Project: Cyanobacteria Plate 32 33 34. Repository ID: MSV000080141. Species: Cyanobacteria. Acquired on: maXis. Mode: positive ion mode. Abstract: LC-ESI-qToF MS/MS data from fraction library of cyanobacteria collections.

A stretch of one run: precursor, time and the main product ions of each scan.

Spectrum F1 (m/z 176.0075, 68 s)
- 97.995 | 14
- 99.988 | 6
- 101.005 | 6
- 107.000 | 36
- 108.000 | 9
- 116.006 | 100
- 117.004 | 5
- 125.011 | 31
- 126.008 | 12
- 137.000 | 23
- 138.000 | 6
- 146.007 | 67
- 147.004 | 6

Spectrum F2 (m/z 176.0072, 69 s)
- 90.985 | 5
- 97.994 | 9
- 101.005 | 7
- 107.000 | 54
- 108.992 | 5
- 116.005 | 100
- 117.005 | 18
- 118.000 | 8
- 125.010 | 46
- 126.010 | 10
- 127.008 | 5
- 137.002 | 10
- 146.006 | 97
- 147.007 | 12
- 148.003 | 8
- 155.014 | 8

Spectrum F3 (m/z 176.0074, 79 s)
- 97.996 | 10
- 101.002 | 7
- 107.000 | 34
- 107.996 | 5
- 108.994 | 10
- 116.006 | 100
- 117.003 | 9
- 118.002 | 22
- 125.010 | 15
- 137.000 | 27
- 146.007 | 35
- 147.006 | 8

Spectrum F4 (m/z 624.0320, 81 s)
- 287.950 | 4
- 289.939 | 3
- 331.952 | 6
- 371.969 | 3
- 413.975 | 4
- 455.986 | 5
- 475.987 | 6
- 477.992 | 6
- 540.004 | 13
- 558.015 | 4
- 622.029 | 100
- 624.028 | 4

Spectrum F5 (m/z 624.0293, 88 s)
- 245.938 | 5
- 269.932 | 5
- 290.924 | 3
- 309.859 | 3
- 331.956 | 7
- 393.970 | 5
- 413.975 | 3
- 415.970 | 5
- 455.984 | 6
- 475.993 | 4
- 477.988 | 8
- 540.007 | 15
- 558.015 | 8
- 622.030 | 100
- 624.026 | 3

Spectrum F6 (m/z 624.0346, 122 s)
- 291.938 | 5
- 311.951 | 3
- 331.956 | 6
- 351.969 | 5
- 352.015 | 5
- 353.955 | 5
- 393.970 | 5
- 395.975 | 3
- 413.978 | 12
- 415.966 | 4
- 435.985 | 3
- 455.988 | 15
- 456.988 | 4
- 457.983 | 3
- 475.989 | 9
- 477.993 | 9
- 540.007 | 10
- 541.004 | 4
- 558.020 | 4
- 622.028 | 100
- 624.039 | 9

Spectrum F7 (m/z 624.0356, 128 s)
- 254.926 | 3
- 267.940 | 3
- 285.961 | 3
- 289.940 | 5
- 330.951 | 3
- 331.954 | 5
- 371.969 | 5
- 413.977 | 7
- 415.969 | 3
- 457.984 | 4
- 475.992 | 4
- 477.987 | 4
- 540.005 | 11
- 541.006 | 5
- 558.014 | 8
- 559.015 | 3
- 622.028 | 100
- 622.140 | 3
- 624.031 | 4

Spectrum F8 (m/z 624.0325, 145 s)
- 167.938 | 3
- 291.939 | 3
- 294.941 | 3
- 311.949 | 3
- 331.955 | 5
- 351.956 | 4
- 373.978 | 3
- 393.973 | 5
- 413.978 | 4
- 415.972 | 3
- 455.992 | 4
- 476.995 | 3
- 477.991 | 5
- 540.007 | 10
- 558.017 | 5
- 622.029 | 100
- 622.112 | 4
- 624.033 | 4

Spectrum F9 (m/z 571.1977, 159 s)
- 191.033 | 9
- 206.052 | 4
- 223.057 | 34
- 267.127 | 4
- 291.121 | 4
- 296.110 | 5
- 297.094 | 100
- 298.096 | 13
- 299.144 | 6
- 301.123 | 5
- 343.100 | 5

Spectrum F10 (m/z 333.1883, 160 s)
- 134.958 | 3
- 149.058 | 3
- 174.090 | 26
- 174.119 | 4
- 175.095 | 3
- 178.947 | 4
- 256.959 | 3
- 331.177 | 4
- 331.212 | 3
- 333.188 | 100

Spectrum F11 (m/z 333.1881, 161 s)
- 101.948 | 6
- 174.092 | 39
- 176.072 | 5
- 243.084 | 8
- 257.980 | 5
- 333.188 | 100

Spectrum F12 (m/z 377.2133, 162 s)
- 177.019 | 3
- 191.032 | 3
- 192.039 | 4
- 193.047 | 4
- 199.120 | 3
- 199.192 | 3
- 213.040 | 2
- 214.041 | 2
- 223.058 | 13
- 224.060 | 3
- 297.094 | 48
- 298.099 | 8
- 299.098 | 5
- 343.193 | 4
- 375.198 | 6
- 375.246 | 2
- 375.297 | 2
- 377.216 | 100

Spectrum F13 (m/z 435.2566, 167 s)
- 141.059 | 2
- 152.070 | 2
- 163.075 | 2
- 181.092 | 2
- 183.073 | 2
- 185.114 | 12
- 186.094 | 2
- 186.116 | 2
- 193.061 | 2
- 229.100 | 2
- 231.128 | 2
- 239.129 | 2
- 242.102 | 3
- 258.115 | 3
- 269.135 | 3
- 273.105 | 3
- 275.138 | 2
- 277.194 | 3
- 355.128 | 5
- 374.168 | 2
- 415.175 | 2
- 420.159 | 2
- 433.235 | 5
- 435.257 | 100

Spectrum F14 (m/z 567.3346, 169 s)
- 133.087 | 7
- 172.096 | 6
- 201.086 | 6
- 284.103 | 6
- 307.148 | 10
- 323.146 | 8
- 335.184 | 6
- 371.175 | 8
- 565.318 | 16
- 567.335 | 100

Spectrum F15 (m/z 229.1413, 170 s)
- 105.067 | 8
- 117.068 | 4
- 143.073 | 8
- 144.080 | 30
- 145.089 | 3
- 151.075 | 3
- 171.091 | 3
- 172.073 | 8
- 186.092 | 2
- 203.116 | 5
- 227.119 | 4
- 227.166 | 3
- 229.141 | 100

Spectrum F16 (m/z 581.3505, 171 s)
- 164.069 | 5
- 169.087 | 3
- 229.133 | 5
- 230.114 | 5
- 245.114 | 5
- 267.123 | 6
- 289.140 | 3
- 299.143 | 4
- 320.115 | 5
- 347.148 | 4
- 351.174 | 5
- 351.210 | 4
- 509.215 | 5
- 579.219 | 4
- 579.329 | 10
- 581.350 | 100

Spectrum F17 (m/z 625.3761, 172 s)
- 185.954 | 8
- 199.080 | 6
- 211.062 | 5
- 247.936 | 6
- 265.067 | 20
- 266.073 | 6
- 279.155 | 6
- 307.154 | 9
- 325.156 | 8
- 325.190 | 7
- 329.115 | 8
- 349.182 | 6
- 359.127 | 5
- 371.130 | 18
- 398.138 | 5
- 413.979 | 6
- 455.991 | 8
- 477.991 | 11
- 540.013 | 10
- 622.028 | 54
- 623.032 | 33
- 623.253 | 6
- 623.353 | 10
- 625.375 | 100

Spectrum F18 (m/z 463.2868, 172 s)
- 183.116 | 5
- 187.114 | 4
- 227.077 | 4
- 291.146 | 4
- 448.190 | 4
- 461.271 | 6
- 463.286 | 100

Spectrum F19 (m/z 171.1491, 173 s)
- 91.055 | 40
- 92.061 | 12
- 105.071 | 17
- 107.048 | 20
- 107.087 | 23
- 108.058 | 15
- 109.102 | 14
- 153.094 | 12
- 171.149 | 100

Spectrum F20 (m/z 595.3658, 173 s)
- 119.084 | 4
- 174.093 | 3
- 232.088 | 3
- 257.128 | 7
- 258.128 | 4
- 265.066 | 5
- 267.077 | 3
- 277.105 | 15
- 278.102 | 4
- 281.103 | 2
- 287.139 | 4
- 297.095 | 3
- 321.127 | 3
- 328.161 | 3
- 331.112 | 4
- 345.186 | 3
- 371.130 | 5
- 376.186 | 3
- 379.159 | 2
- 593.248 | 4
- 593.345 | 5
- 595.365 | 100

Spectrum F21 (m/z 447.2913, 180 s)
- 105.068 | 9
- 122.104 | 5
- 131.086 | 8
- 145.101 | 10
- 149.019 | 9
- 161.137 | 10
- 164.107 | 6
- 197.145 | 9
- 214.082 | 8
- 216.077 | 5
- 220.100 | 9
- 223.111 | 5
- 229.118 | 5
- 235.134 | 11
- 237.074 | 10
- 313.113 | 6
- 368.211 | 6
- 371.129 | 5
- 371.156 | 9
- 372.175 | 9
- 430.287 | 7
- 433.229 | 8
- 445.217 | 11
- 445.267 | 9
- 447.293 | 100

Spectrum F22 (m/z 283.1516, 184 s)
- 95.083 | 5
- 107.088 | 6
- 109.069 | 11
- 109.100 | 5
- 111.044 | 7
- 111.080 | 8
- 125.022 | 6
- 125.062 | 10
- 133.098 | 9
- 137.060 | 49
- 143.079 | 7
- 147.080 | 5
- 151.075 | 9
- 159.121 | 9
- 163.037 | 9
- 165.097 | 6
- 175.148 | 5
- 182.153 | 8
- 185.098 | 8
- 185.130 | 19
- 203.143 | 10
- 213.125 | 6
- 221.153 | 10
- 231.136 | 12
- 235.087 | 5
- 249.148 | 100
- 250.150 | 21
- 267.160 | 28
- 268.165 | 10
- 274.174 | 7
- 283.150 | 48

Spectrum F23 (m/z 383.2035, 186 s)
- 106.073 | 4
- 149.094 | 4
- 151.120 | 6
- 155.107 | 5
- 165.093 | 7
- 165.125 | 6
- 169.104 | 4
- 188.053 | 5
- 205.080 | 7
- 225.021 | 6
- 235.131 | 4
- 251.201 | 4
- 257.128 | 4
- 267.160 | 4
- 307.150 | 5
- 366.205 | 5
- 381.185 | 10
- 381.227 | 9
- 381.269 | 7
- 383.204 | 100

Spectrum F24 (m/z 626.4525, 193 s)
- 204.143 | 8
- 284.203 | 10
- 330.164 | 6
- 590.427 | 7
- 608.433 | 17
- 609.437 | 11
- 612.288 | 6
- 623.025 | 13
- 626.454 | 100

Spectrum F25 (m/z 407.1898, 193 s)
- 151.119 | 5
- 163.109 | 5
- 187.046 | 5
- 189.092 | 5
- 214.120 | 100
- 215.125 | 13
- 232.131 | 16
- 236.122 | 8
- 243.096 | 5
- 352.250 | 5
- 359.152 | 5
- 373.154 | 6
- 375.168 | 5
- 376.218 | 6
- 405.223 | 21
- 407.190 | 25

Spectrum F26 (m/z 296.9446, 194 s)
- 92.059 | 7
- 105.069 | 14
- 109.103 | 4
- 111.028 | 12
- 126.036 | 5
- 130.157 | 8
- 135.080 | 8
- 139.021 | 100
- 140.024 | 13
- 140.920 | 51
- 141.023 | 7
- 161.126 | 8
- 167.033 | 15
- 183.113 | 5
- 257.252 | 11
- 263.162 | 18
- 264.170 | 4
- 279.233 | 6
- 281.175 | 10
- 295.190 | 11
- 296.944 | 67

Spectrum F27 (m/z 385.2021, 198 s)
- 95.084 | 2
- 109.101 | 3
- 155.084 | 2
- 158.155 | 4
- 167.112 | 2
- 183.110 | 2
- 195.088 | 2
- 269.135 | 3
- 307.151 | 5
- 383.191 | 4
- 385.202 | 100

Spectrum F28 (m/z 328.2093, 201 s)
- 105.069 | 5
- 130.160 | 3
- 137.061 | 4
- 138.063 | 3
- 159.082 | 3
- 165.089 | 3
- 172.171 | 29
- 181.100 | 4
- 235.171 | 4
- 328.209 | 100

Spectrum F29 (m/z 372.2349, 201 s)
- 128.062 | 3
- 139.074 | 4
- 145.101 | 4
- 173.100 | 3
- 234.160 | 4
- 356.216 | 3
- 372.236 | 100

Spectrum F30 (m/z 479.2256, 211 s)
- 171.120 | 3
- 323.059 | 3
- 395.205 | 4
- 447.202 | 3
- 477.238 | 3
- 477.268 | 5
- 479.227 | 100
